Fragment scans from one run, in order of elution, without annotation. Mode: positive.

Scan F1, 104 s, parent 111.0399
mass/charge | 100.0314 | 99.8878 | 96.0100 | 88.0236 | 79.0226
height | 59 | 11 | 82 | 61 | 100

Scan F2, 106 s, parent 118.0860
mass/charge | 118.0850 | 77.5783
height | 100 | 25

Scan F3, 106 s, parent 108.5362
mass/charge | 98.5112 | 97.5150 | 96.0085 | 95.5139 | 88.5091
height | 100 | 33 | 21 | 20 | 21

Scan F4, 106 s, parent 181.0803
mass/charge | 163.0033 | 160.1189 | 159.9662 | 143.1797 | 141.9563 | 141.0916 | 113.9571 | 111.9668 | 97.9686 | 95.0850
height | 48 | 22 | 100 | 43 | 62 | 42 | 30 | 32 | 56 | 42

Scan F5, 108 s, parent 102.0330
mass/charge | 97.0291 | 88.0227 | 79.0155
height | 33 | 100 | 57

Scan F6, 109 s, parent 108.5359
mass/charge | 100.5226 | 98.5123 | 97.5158
height | 48 | 100 | 70

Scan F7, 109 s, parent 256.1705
mass/charge | 239.1443 | 205.2259 | 205.2003 | 185.1519 | 164.0775
height | 100 | 14 | 35 | 35 | 31

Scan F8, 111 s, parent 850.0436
mass/charge | 850.0473 | 809.9748 | 809.0145 | 807.9836 | 589.1046 | 563.9884 | 508.8067 | 503.9529 | 493.9838 | 416.0701 | 325.8166 | 259.0558 | 247.9310 | 175.9819
height | 54 | 41 | 31 | 100 | 27 | 27 | 28 | 44 | 49 | 38 | 36 | 42 | 45 | 44

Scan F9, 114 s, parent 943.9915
mass/charge | 943.9835 | 887.9131 | 883.8954 | 866.9731 | 791.9375 | 721.7763 | 572.1713 | 543.9908 | 479.4758 | 398.9115 | 348.8898 | 298.8818 | 271.8882 | 233.0758
height | 100 | 9 | 15 | 11 | 20 | 17 | 11 | 9 | 7 | 19 | 20 | 11 | 13 | 8

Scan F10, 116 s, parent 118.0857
mass/charge | 118.0849 | 118.0359 | 117.9646 | 117.8955 | 116.9993
height | 100 | 26 | 28 | 29 | 31

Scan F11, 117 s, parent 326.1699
mass/charge | 326.1723 | 308.8758 | 292.8941 | 282.1815 | 281.1505 | 273.0727 | 234.1422 | 212.1265 | 165.1079 | 165.0543 | 156.0747 | 130.1049 | 129.1046 | 86.1000
height | 100 | 45 | 23 | 21 | 33 | 47 | 49 | 29 | 41 | 34 | 31 | 36 | 34 | 43

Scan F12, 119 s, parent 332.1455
mass/charge | 315.0166 | 314.0999 | 261.9627 | 258.8701 | 229.0776 | 211.0680 | 203.1011 | 188.1475 | 183.0640 | 175.1073 | 151.0370 | 150.0614 | 149.0576 | 137.0629
height | 34 | 35 | 31 | 36 | 42 | 30 | 28 | 28 | 30 | 36 | 28 | 29 | 100 | 53

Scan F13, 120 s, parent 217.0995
mass/charge | 217.0995 | 201.1114 | 199.1736 | 184.1063 | 183.0988 | 183.0263 | 181.0789 | 173.0718 | 170.9703 | 170.0850 | 145.0898 | 144.0844 | 142.0590 | 135.0835
height | 52 | 20 | 35 | 29 | 100 | 34 | 40 | 29 | 23 | 33 | 29 | 34 | 38 | 19

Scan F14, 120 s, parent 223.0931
mass/charge | 223.0964 | 159.9705 | 123.0843 | 99.0807
height | 100 | 36 | 43 | 42

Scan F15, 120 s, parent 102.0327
mass/charge | 99.6554 | 99.5305 | 97.0275 | 90.5277 | 88.0235
height | 28 | 54 | 24 | 50 | 100

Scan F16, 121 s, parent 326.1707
mass/charge | 326.1662 | 309.2321 | 309.0504 | 302.0622 | 291.0630 | 289.2006 | 285.2889 | 282.1713 | 251.2001 | 249.0809 | 212.1380 | 210.2630 | 207.0325 | 135.1000
height | 100 | 57 | 44 | 25 | 29 | 35 | 32 | 30 | 56 | 28 | 44 | 21 | 29 | 50

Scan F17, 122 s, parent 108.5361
mass/charge | 99.0135 | 98.0466 | 89.9664 | 87.0044 | 84.8758
height | 78 | 12 | 67 | 100 | 83

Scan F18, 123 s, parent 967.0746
mass/charge | 922.0211 | 920.9973 | 882.7841 | 745.3097 | 738.4438 | 724.0957 | 679.1526 | 674.2087 | 593.9733 | 581.3040 | 567.0800 | 489.1748 | 224.0923 | 204.0854
height | 100 | 35 | 50 | 38 | 43 | 41 | 41 | 32 | 35 | 41 | 35 | 30 | 41 | 41

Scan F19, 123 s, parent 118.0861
mass/charge | 118.0846 | 88.8986
height | 100 | 36

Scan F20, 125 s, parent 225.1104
mass/charge | 225.1130 | 210.1161 | 207.0955 | 204.0542 | 182.9807 | 181.0871 | 178.1059 | 177.9521 | 165.0952 | 159.9807 | 151.0738 | 151.0249 | 139.1151 | 139.0354
height | 100 | 22 | 34 | 34 | 28 | 22 | 28 | 26 | 27 | 26 | 28 | 22 | 23 | 24

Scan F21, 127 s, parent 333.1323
mass/charge | 316.1257 | 299.1464 | 285.7929 | 276.9926 | 257.1331 | 238.8779 | 226.1774 | 168.0715 | 167.0741 | 158.1154 | 149.0581 | 137.0594 | 107.0863 | 94.0412
height | 22 | 24 | 22 | 20 | 24 | 21 | 20 | 26 | 18 | 20 | 100 | 18 | 25 | 30

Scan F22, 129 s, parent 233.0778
mass/charge | 217.1110 | 211.0507 | 197.1169 | 181.1619 | 181.1031 | 179.1101 | 178.9718 | 163.0782 | 153.0963 | 146.0773 | 97.0628
height | 59 | 100 | 98 | 92 | 19 | 78 | 68 | 83 | 56 | 76 | 54

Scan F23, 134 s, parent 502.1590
mass/charge | 502.1636 | 500.4246 | 485.1557 | 464.8752 | 438.1223 | 436.1355 | 430.0168 | 391.0688 | 383.1600 | 367.1696 | 311.9335 | 308.0972 | 285.1111 | 137.0586
height | 94 | 36 | 41 | 55 | 37 | 45 | 37 | 36 | 32 | 41 | 46 | 44 | 33 | 100

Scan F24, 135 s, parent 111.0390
mass/charge | 99.8104 | 99.5325 | 99.0155 | 98.5110 | 89.5051 | 88.0263 | 86.9989 | 83.3118
height | 12 | 22 | 24 | 100 | 23 | 30 | 8 | 18

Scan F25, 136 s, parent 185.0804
mass/charge | 185.0784 | 181.1326 | 167.1030 | 162.0012 | 159.9707 | 154.0600 | 153.0506 | 149.1059 | 149.0549 | 145.9909 | 143.9966 | 142.0497 | 125.0618 | 97.9801
height | 100 | 18 | 19 | 20 | 16 | 26 | 16 | 17 | 19 | 18 | 17 | 18 | 19 | 24

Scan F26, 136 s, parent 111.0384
mass/charge | 100.0130 | 99.0135 | 97.0296 | 96.0120
height | 19 | 100 | 48 | 69

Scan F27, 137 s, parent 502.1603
mass/charge | 502.1556 | 471.1154 | 468.8140 | 365.0091 | 339.1043 | 303.1171 | 283.1524 | 267.1071 | 258.0169 | 233.0424 | 193.0548 | 154.1312 | 137.0605 | 80.9445
height | 66 | 33 | 30 | 44 | 37 | 31 | 29 | 33 | 37 | 29 | 33 | 41 | 100 | 40

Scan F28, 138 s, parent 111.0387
mass/charge | 96.0100 | 89.0186 | 88.0242 | 87.0155
height | 82 | 73 | 100 | 23

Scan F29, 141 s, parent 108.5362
mass/charge | 98.5102 | 97.5119
height | 100 | 47

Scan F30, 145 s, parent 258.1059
mass/charge | 252.9710 | 237.0533 | 217.0861 | 209.0686 | 205.0836 | 197.1282 | 171.0771 | 170.1241 | 156.9751 | 139.1457 | 138.0924 | 134.0574 | 109.0683 | 89.0562
height | 76 | 68 | 58 | 90 | 66 | 76 | 100 | 68 | 51 | 58 | 65 | 55 | 59 | 75

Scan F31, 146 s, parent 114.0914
mass/charge | 114.0920 | 114.0719 | 114.0337
height | 100 | 24 | 33

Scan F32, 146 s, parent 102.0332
mass/charge | 99.5336 | 91.5231 | 90.5212 | 88.1001 | 88.0222 | 81.6902
height | 77 | 60 | 62 | 12 | 100 | 5

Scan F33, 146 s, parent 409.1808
mass/charge | 409.1863 | 385.2330 | 355.1184 | 353.2067 | 351.1920 | 329.1767 | 314.1917 | 303.0860 | 273.9966 | 220.8958 | 211.0912 | 148.0591 | 140.0654 | 139.0471
height | 100 | 24 | 18 | 23 | 21 | 14 | 19 | 14 | 19 | 24 | 16 | 13 | 26 | 18

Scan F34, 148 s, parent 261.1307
mass/charge | 245.1315 | 243.1306 | 211.8140 | 207.1013 | 201.1765 | 197.1254 | 169.0859 | 159.0091 | 158.1255 | 139.1081 | 133.1016 | 125.0952 | 105.0675 | 102.0532
height | 46 | 100 | 34 | 35 | 49 | 34 | 64 | 33 | 50 | 40 | 36 | 39 | 35 | 46

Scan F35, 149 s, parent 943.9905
mass/charge | 943.9888 | 857.5223 | 784.8542 | 712.5556 | 707.7506 | 696.0740 | 653.1760 | 506.4867 | 480.9788 | 434.1741 | 355.1711 | 315.0663 | 313.0336 | 291.0802
height | 100 | 31 | 32 | 36 | 35 | 31 | 43 | 36 | 44 | 34 | 34 | 37 | 40 | 34

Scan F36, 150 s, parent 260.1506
mass/charge | 244.1312 | 243.1281 | 227.1262 | 223.1263 | 217.0803 | 209.1175 | 198.1288 | 197.1255 | 181.1246 | 167.1039 | 146.0450 | 133.0993 | 129.0685 | 84.0515
height | 56 | 84 | 54 | 83 | 89 | 62 | 61 | 62 | 55 | 100 | 57 | 60 | 71 | 68

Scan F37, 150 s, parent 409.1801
mass/charge | 409.1814 | 407.1729 | 332.1809 | 305.9099 | 304.1669 | 295.1235 | 279.1210 | 204.1055 | 188.9857 | 166.0468 | 138.9675 | 137.0618 | 133.1025 | 109.0288
height | 100 | 24 | 25 | 23 | 24 | 25 | 30 | 32 | 30 | 27 | 27 | 28 | 26 | 21

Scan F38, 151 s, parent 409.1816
mass/charge | 409.1806 | 407.2171 | 407.1369 | 379.1743 | 363.0787 | 349.1017 | 330.1515 | 301.1443 | 289.0590 | 279.1277 | 223.0878 | 218.9296 | 121.1513 | 107.0884
height | 100 | 19 | 24 | 28 | 21 | 22 | 19 | 25 | 17 | 30 | 22 | 19 | 17 | 16

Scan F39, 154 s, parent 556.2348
mass/charge | 476.2122 | 464.1683 | 454.1027 | 375.1396 | 347.1501 | 333.1381 | 329.1522 | 301.1045 | 283.1496 | 273.1253 | 212.0484 | 175.0788 | 161.8013 | 124.0479
height | 34 | 33 | 32 | 35 | 100 | 38 | 32 | 53 | 35 | 50 | 31 | 31 | 35 | 36

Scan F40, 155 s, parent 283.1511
mass/charge | 283.1536 | 265.1379 | 260.0921 | 251.1626 | 251.0815 | 242.0750 | 227.0723 | 211.1145 | 205.0979 | 176.1007 | 175.1101 | 172.0562 | 124.9841 | 119.0511
height | 100 | 57 | 58 | 22 | 35 | 26 | 28 | 32 | 26 | 23 | 24 | 23 | 24 | 22

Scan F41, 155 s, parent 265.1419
mass/charge | 265.1401 | 261.0853 | 249.1754 | 247.1241 | 243.0782 | 203.0758 | 201.1314 | 194.1226 | 190.0285 | 189.0869 | 175.0759 | 172.0744 | 131.0865 | 119.0814
height | 100 | 34 | 30 | 34 | 51 | 41 | 29 | 28 | 36 | 34 | 50 | 34 | 53 | 34

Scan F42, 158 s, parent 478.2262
mass/charge | 372.8445 | 324.1753 | 295.1052 | 275.1365 | 265.1419 | 265.0869 | 229.0718 | 215.1142 | 209.1116 | 149.0890 | 145.0485 | 133.0508 | 127.0424 | 97.0281
height | 42 | 39 | 100 | 38 | 37 | 38 | 57 | 46 | 54 | 44 | 72 | 90 | 42 | 38

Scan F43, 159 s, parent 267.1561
mass/charge | 267.1593 | 226.9974 | 225.1114 | 194.9710 | 190.0120 | 185.1303 | 180.1414 | 177.1230 | 156.1493 | 103.0800 | 98.9720 | 85.0702
height | 100 | 18 | 31 | 30 | 24 | 28 | 29 | 25 | 30 | 22 | 32 | 12

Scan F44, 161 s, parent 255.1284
mass/charge | 255.1280 | 253.1228 | 228.9454 | 219.1189 | 215.1135 | 195.0995 | 195.0487 | 193.1018 | 170.9939 | 163.0836 | 161.1319 | 152.0454 | 130.1072 | 130.0460
height | 46 | 24 | 33 | 34 | 22 | 100 | 33 | 18 | 30 | 33 | 22 | 34 | 31 | 24

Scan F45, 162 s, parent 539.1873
mass/charge | 539.1859 | 432.6636 | 357.1258 | 323.0560 | 305.0934 | 304.0907 | 301.0891 | 239.1271 | 219.0708 | 181.0638 | 175.0628 | 175.0339 | 155.1053 | 107.0514
height | 100 | 32 | 39 | 37 | 32 | 31 | 32 | 41 | 29 | 39 | 26 | 33 | 34 | 35

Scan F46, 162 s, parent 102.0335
mass/charge | 99.5297 | 99.1897 | 97.5277 | 90.5255 | 88.0214 | 79.0186
height | 64 | 52 | 53 | 100 | 53 | 63

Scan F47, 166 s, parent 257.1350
mass/charge | 257.1368 | 240.1496 | 239.1618 | 238.2210 | 206.0927 | 196.0050 | 195.1987 | 190.0805 | 182.1266 | 177.0887 | 140.1371 | 117.0552 | 95.0890 | 83.0851
height | 100 | 11 | 13 | 11 | 9 | 13 | 12 | 12 | 12 | 8 | 12 | 14 | 11 | 13

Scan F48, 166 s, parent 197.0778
mass/charge | 190.9723 | 182.1186 | 181.1300 | 179.0863 | 178.9268 | 169.1273 | 165.0544 | 156.1096 | 155.0681 | 110.0692 | 97.9935 | 85.0647 | 81.0340
height | 9 | 91 | 100 | 83 | 58 | 86 | 75 | 59 | 89 | 30 | 100 | 44 | 95

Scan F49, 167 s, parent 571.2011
mass/charge | 339.1777 | 337.1042 | 274.1284 | 238.1136 | 237.1081 | 220.1024 | 219.1013 | 201.0891 | 189.0861 | 181.0517 | 180.0694 | 175.0759 | 174.0659 | 140.0641
height | 15 | 32 | 14 | 24 | 65 | 28 | 100 | 17 | 27 | 21 | 15 | 19 | 16 | 15

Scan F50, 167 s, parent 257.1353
mass/charge | 257.1380 | 241.1479 | 237.1147 | 236.1178 | 233.0486 | 211.0856 | 179.0704 | 157.1197 | 145.9837 | 143.0847 | 105.0288
height | 100 | 15 | 11 | 13 | 9 | 6 | 12 | 18 | 12 | 11 | 12

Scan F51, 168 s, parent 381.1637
mass/charge | 381.1666 | 379.1511 | 363.1582 | 354.0967 | 337.1927 | 318.1722 | 316.0941 | 248.0344 | 243.1185 | 232.0815 | 179.1077 | 167.8603 | 139.0524 | 101.0596
height | 100 | 30 | 46 | 30 | 37 | 29 | 30 | 29 | 29 | 31 | 29 | 31 | 79 | 30

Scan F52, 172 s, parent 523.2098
mass/charge | 521.3308 | 520.3274 | 308.1115 | 307.1119 | 289.0926 | 263.0805 | 239.0828 | 238.0785 | 237.1123 | 221.0682 | 220.0655 | 219.0984 | 169.0425 | 133.0866
height | 13 | 10 | 13 | 100 | 13 | 11 | 24 | 22 | 10 | 16 | 20 | 13 | 12 | 22

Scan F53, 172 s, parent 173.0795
mass/charge | 173.0782 | 155.0755 | 150.0176 | 114.0888 | 113.0592 | 112.0910 | 111.0442 | 101.0591 | 95.0851 | 86.0890
height | 100 | 20 | 14 | 18 | 26 | 8 | 25 | 26 | 20 | 23

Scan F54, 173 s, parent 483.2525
mass/charge | 364.1214 | 339.1963 | 283.1512 | 268.1567 | 267.1533 | 239.0855 | 230.2138 | 192.8231 | 180.8012 | 171.1423 | 159.0824 | 149.0721 | 140.0666 | 123.0449
height | 48 | 36 | 35 | 37 | 100 | 68 | 31 | 36 | 48 | 32 | 33 | 30 | 59 | 29

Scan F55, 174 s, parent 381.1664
mass/charge | 381.1659 | 379.1576 | 363.1582 | 361.1232 | 345.1391 | 314.9361 | 231.1559 | 210.1164 | 199.0226 | 187.1077 | 168.0769 | 161.8091 | 115.0700 | 97.1002
height | 100 | 28 | 31 | 23 | 53 | 26 | 21 | 22 | 23 | 21 | 24 | 21 | 20 | 20

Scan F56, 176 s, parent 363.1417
mass/charge | 325.0816 | 311.3161 | 311.0971 | 301.1546 | 249.1879 | 193.1516 | 182.0515 | 181.0523 | 171.0824 | 167.0688 | 155.0756 | 151.0226 | 140.0477 | 133.0329
height | 31 | 30 | 30 | 33 | 30 | 37 | 65 | 63 | 34 | 100 | 45 | 34 | 44 | 31

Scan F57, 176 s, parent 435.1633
mass/charge | 419.1539 | 369.0770 | 254.0473 | 250.0705 | 233.0975 | 226.1178 | 206.0642 | 205.0012 | 181.0491 | 167.0937 | 167.0691 | 142.0474 | 127.0775 | 121.0856
height | 64 | 40 | 36 | 34 | 33 | 41 | 36 | 40 | 46 | 36 | 100 | 37 | 36 | 36

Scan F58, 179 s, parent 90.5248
mass/charge | 90.5236 | 88.0945 | 88.0217 | 79.0190
height | 63 | 11 | 100 | 47

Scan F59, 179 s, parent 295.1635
mass/charge | 295.1651 | 277.1549 | 267.0324 | 263.0677 | 259.1102 | 258.0713 | 239.0193 | 227.1981 | 191.1151 | 175.1048 | 165.0875 | 158.9765 | 139.0484 | 122.0434
height | 100 | 27 | 27 | 25 | 32 | 19 | 23 | 20 | 24 | 23 | 22 | 20 | 83 | 27

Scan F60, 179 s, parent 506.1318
mass/charge | 503.2392 | 463.2522 | 386.6899 | 319.0557 | 308.0973 | 293.1392 | 261.1784 | 213.1847 | 209.1592 | 195.1721 | 192.1444 | 153.0841 | 149.1302 | 137.0222
height | 87 | 75 | 72 | 60 | 69 | 64 | 64 | 98 | 100 | 69 | 67 | 59 | 62 | 67

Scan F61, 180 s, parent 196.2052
mass/charge | 196.2020 | 176.9854 | 172.1891 | 163.0504 | 158.9740 | 150.0858 | 135.1163 | 133.0901 | 114.8588 | 114.1292 | 112.1184
height | 100 | 11 | 4 | 24 | 20 | 13 | 17 | 18 | 22 | 19 | 19

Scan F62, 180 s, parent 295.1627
mass/charge | 295.1656 | 293.1425 | 261.2587 | 258.1671 | 250.9325 | 207.1385 | 205.0949 | 193.0410 | 192.0948 | 190.0804 | 175.0338 | 160.0612 | 145.0628 | 139.0504
height | 100 | 30 | 29 | 26 | 27 | 25 | 28 | 36 | 34 | 27 | 32 | 26 | 27 | 39

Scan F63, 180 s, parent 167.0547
mass/charge | 167.0544 | 151.0938 | 151.0225 | 149.0452 | 131.0727 | 114.9995 | 107.0822 | 105.0328 | 100.8558 | 87.0452
height | 100 | 23 | 21 | 18 | 23 | 11 | 25 | 32 | 13 | 22

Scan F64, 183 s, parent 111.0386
mass/charge | 99.0128 | 97.0238 | 96.8848 | 96.0091 | 87.0045
height | 100 | 91 | 31 | 97 | 94

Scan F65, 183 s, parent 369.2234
mass/charge | 369.2265 | 367.2189 | 353.2256 | 351.2407 | 341.1247 | 308.1812 | 293.1870 | 238.0002 | 225.0727 | 147.1173 | 127.0755 | 123.0801 | 109.0704 | 99.0452
height | 100 | 20 | 30 | 15 | 18 | 27 | 17 | 22 | 23 | 20 | 29 | 22 | 17 | 24

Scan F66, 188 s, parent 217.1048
mass/charge | 217.1058 | 183.1381 | 183.1045 | 174.0856 | 173.0847 | 155.0719 | 143.1085 | 139.1105 | 130.0574 | 129.0572 | 123.1153 | 99.0452 | 97.9896 | 85.0665
height | 100 | 19 | 18 | 17 | 21 | 30 | 30 | 19 | 18 | 22 | 29 | 19 | 23 | 21

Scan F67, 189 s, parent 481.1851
mass/charge | 433.1670 | 422.1710 | 420.2819 | 389.3450 | 323.1024 | 315.1210 | 297.1124 | 285.1066 | 265.0863 | 258.1576 | 138.0618 | 137.0599 | 132.1013 | 122.0369
height | 14 | 14 | 15 | 14 | 16 | 20 | 16 | 33 | 33 | 15 | 14 | 100 | 14 | 18

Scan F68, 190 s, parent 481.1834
mass/charge | 447.1357 | 441.1602 | 421.1613 | 418.6697 | 361.1456 | 347.0618 | 297.1236 | 210.0644 | 197.0921 | 194.0748 | 168.0613 | 155.0360 | 137.0582 | 137.0269
height | 26 | 24 | 24 | 32 | 28 | 30 | 25 | 27 | 24 | 27 | 26 | 27 | 100 | 27

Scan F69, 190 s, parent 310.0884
mass/charge | 310.0904 | 292.1000 | 291.1021 | 263.1058 | 240.0379 | 237.0863 | 235.0712 | 216.0740 | 211.0787 | 193.0715 | 178.0804 | 175.1549 | 170.1268 | 167.0706
height | 60 | 46 | 100 | 87 | 36 | 39 | 34 | 38 | 53 | 33 | 38 | 34 | 40 | 34

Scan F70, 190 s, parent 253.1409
mass/charge | 253.1402 | 248.0094 | 235.1443 | 231.0771 | 221.0437 | 190.0806 | 181.1354 | 175.0392 | 133.1063 | 131.0524 | 109.0661 | 96.0238 | 83.0869
height | 100 | 13 | 11 | 22 | 24 | 20 | 20 | 20 | 23 | 30 | 18 | 22 | 25

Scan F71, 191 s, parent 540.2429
mass/charge | 404.4939 | 343.1513 | 331.1527 | 287.1313 | 285.1103 | 264.1104 | 221.1152 | 177.0899 | 173.0617 | 163.1013 | 163.0746 | 162.0798 | 151.0753 | 149.0599
height | 24 | 22 | 50 | 25 | 42 | 23 | 63 | 100 | 24 | 21 | 68 | 23 | 22 | 22

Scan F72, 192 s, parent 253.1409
mass/charge | 253.1376 | 235.1291 | 211.0943 | 206.1014 | 195.0100 | 192.9473 | 192.0426 | 181.0605 | 155.1053 | 139.0754 | 98.0920
height | 100 | 40 | 24 | 16 | 23 | 15 | 24 | 35 | 21 | 24 | 26

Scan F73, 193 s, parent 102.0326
mass/charge | 97.0277 | 88.0983 | 88.0220 | 79.0173
height | 56 | 12 | 100 | 43

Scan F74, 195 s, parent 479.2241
mass/charge | 476.2255 | 421.6689 | 343.6888 | 319.1163 | 317.1750 | 281.1526 | 187.1135 | 159.0795 | 149.0526 | 147.0893 | 137.0586 | 121.0660 | 108.0506 | 107.0487
height | 23 | 19 | 22 | 21 | 29 | 62 | 34 | 19 | 20 | 21 | 26 | 22 | 25 | 100

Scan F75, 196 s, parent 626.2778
mass/charge | 492.7699 | 441.0653 | 395.2198 | 343.1083 | 315.2359 | 315.1580 | 303.0171 | 285.1114 | 269.1125 | 184.0716 | 138.0902 | 133.0591 | 97.0297 | 95.0542
height | 49 | 49 | 53 | 51 | 48 | 71 | 49 | 49 | 56 | 49 | 52 | 100 | 48 | 59

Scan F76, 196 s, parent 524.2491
mass/charge | 478.2015 | 477.2065 | 331.1536 | 314.1497 | 313.1122 | 279.1643 | 227.1114 | 221.0615 | 191.0906 | 189.0897 | 181.0505 | 173.0172 | 163.0708 | 147.0662
height | 50 | 50 | 100 | 45 | 61 | 48 | 51 | 49 | 55 | 44 | 88 | 51 | 45 | 47

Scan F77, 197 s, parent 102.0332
mass/charge | 99.5300 | 97.5277 | 97.0321 | 90.5278 | 88.0224 | 81.5197
height | 74 | 24 | 39 | 50 | 60 | 100

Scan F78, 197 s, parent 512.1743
mass/charge | 505.7758 | 480.2120 | 346.1514 | 345.0981 | 339.6833 | 284.9503 | 269.1288 | 255.1703 | 215.0000 | 194.0922 | 191.0686 | 181.0489 | 151.0397 | 109.0268
height | 24 | 27 | 22 | 22 | 25 | 22 | 22 | 23 | 25 | 22 | 23 | 100 | 24 | 30

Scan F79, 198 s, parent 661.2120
mass/charge | 658.3843 | 340.0755 | 337.1709 | 332.0833 | 319.1292 | 271.0989 | 257.0856 | 246.9836 | 223.1116 | 212.1094 | 199.0646 | 183.0697 | 181.0514 | 170.0854
height | 25 | 27 | 24 | 24 | 34 | 27 | 26 | 24 | 30 | 27 | 24 | 38 | 100 | 26

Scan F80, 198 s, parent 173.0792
mass/charge | 173.0767 | 156.0997 | 143.0610 | 119.0815 | 119.0424 | 113.9637
height | 100 | 27 | 39 | 46 | 40 | 40

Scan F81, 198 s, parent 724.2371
mass/charge | 721.4084 | 659.1956 | 411.2425 | 398.1141 | 343.0945 | 325.1013 | 313.0689 | 309.1313 | 241.0863 | 240.1427 | 199.0587 | 181.0478 | 154.8257 | 131.0797
height | 53 | 46 | 49 | 48 | 74 | 64 | 46 | 60 | 53 | 51 | 53 | 100 | 65 | 49

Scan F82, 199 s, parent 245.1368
mass/charge | 245.1371 | 227.2072 | 227.1682 | 227.1269 | 207.0070 | 203.0305 | 183.1395 | 177.9814 | 163.1063 | 139.1120 | 126.1268 | 121.1006 | 109.1057 | 93.0702
height | 100 | 9 | 10 | 12 | 9 | 12 | 9 | 9 | 22 | 23 | 15 | 17 | 16 | 10

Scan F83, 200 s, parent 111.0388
mass/charge | 111.0349 | 100.0290 | 99.0136 | 89.0956 | 88.0255 | 87.9975 | 82.0194
height | 89 | 100 | 66 | 33 | 71 | 82 | 84

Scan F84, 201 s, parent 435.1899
mass/charge | 435.1907 | 390.2282 | 338.3765 | 331.1167 | 325.1103 | 191.1070 | 181.0471 | 177.0544 | 155.0706 | 139.0486 | 133.0742 | 123.0426 | 117.0725 | 107.0496
height | 100 | 15 | 16 | 16 | 18 | 15 | 25 | 15 | 18 | 50 | 17 | 15 | 17 | 73

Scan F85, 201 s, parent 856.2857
mass/charge | 593.2232 | 527.1817 | 494.1697 | 375.9759 | 343.1052 | 342.9336 | 338.1242 | 285.1516 | 279.2075 | 199.0609 | 181.0500 | 169.0473 | 151.0408 | 97.0590
height | 59 | 57 | 51 | 54 | 77 | 58 | 52 | 55 | 51 | 100 | 83 | 52 | 59 | 54

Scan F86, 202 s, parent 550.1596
mass/charge | 550.1606 | 547.1488 | 531.4893 | 503.1817 | 429.1562 | 418.0925 | 345.1018 | 336.7112 | 239.0780 | 183.1396 | 183.0589 | 181.0505 | 169.0473 | 145.0462
height | 100 | 15 | 14 | 11 | 13 | 12 | 11 | 14 | 13 | 12 | 12 | 29 | 11 | 11

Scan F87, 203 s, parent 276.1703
mass/charge | 276.1712 | 257.2627 | 252.9997 | 245.1189 | 243.1527 | 233.1883 | 232.2179 | 232.1782 | 225.0728 | 205.1123 | 151.1302 | 141.1273 | 138.1322 | 117.0704
height | 32 | 26 | 25 | 23 | 27 | 25 | 29 | 100 | 25 | 22 | 23 | 25 | 23 | 22

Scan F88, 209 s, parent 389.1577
mass/charge | 362.1551 | 341.1688 | 339.1193 | 331.1637 | 302.1629 | 294.1102 | 261.1432 | 247.1242 | 235.0834 | 220.8960 | 205.0809 | 175.0725 | 167.0677 | 161.0589
height | 53 | 54 | 58 | 57 | 54 | 56 | 51 | 55 | 63 | 71 | 51 | 58 | 96 | 100

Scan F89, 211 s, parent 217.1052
mass/charge | 217.1020 | 205.2545 | 199.1291 | 189.9682 | 183.1019 | 177.0173 | 171.8868 | 163.0784 | 160.0412 | 155.1053 | 155.0657 | 155.0137 | 133.0673
height | 100 | 27 | 11 | 29 | 26 | 29 | 37 | 36 | 27 | 27 | 23 | 27 | 40

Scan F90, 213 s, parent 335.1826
mass/charge | 335.1805 | 319.2794 | 319.1516 | 316.1046 | 284.9099 | 281.1607 | 238.0952 | 195.0321 | 183.0480 | 168.0715 | 167.1013 | 160.0537 | 159.1170 | 151.1080
height | 100 | 25 | 21 | 15 | 20 | 17 | 29 | 17 | 19 | 17 | 19 | 19 | 18 | 26

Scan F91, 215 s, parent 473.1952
mass/charge | 473.1933 | 471.2355 | 470.3217 | 452.1053 | 431.1017 | 393.2616 | 270.1960 | 256.0727 | 229.0898 | 221.1529 | 163.0707 | 156.0449 | 133.0947 | 125.0240
height | 100 | 18 | 19 | 19 | 18 | 16 | 15 | 15 | 14 | 21 | 14 | 14 | 19 | 18

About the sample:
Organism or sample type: Homo sapiens
MS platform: maXis
Study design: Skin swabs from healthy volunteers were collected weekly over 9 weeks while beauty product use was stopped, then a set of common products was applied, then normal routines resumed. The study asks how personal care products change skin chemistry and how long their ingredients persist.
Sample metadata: time: week 8.5; treatment: personal products resumed; material: skin swab, Foot; method: C18 positive ESI, maXis Q-TOF; clinical group: healthy
Study: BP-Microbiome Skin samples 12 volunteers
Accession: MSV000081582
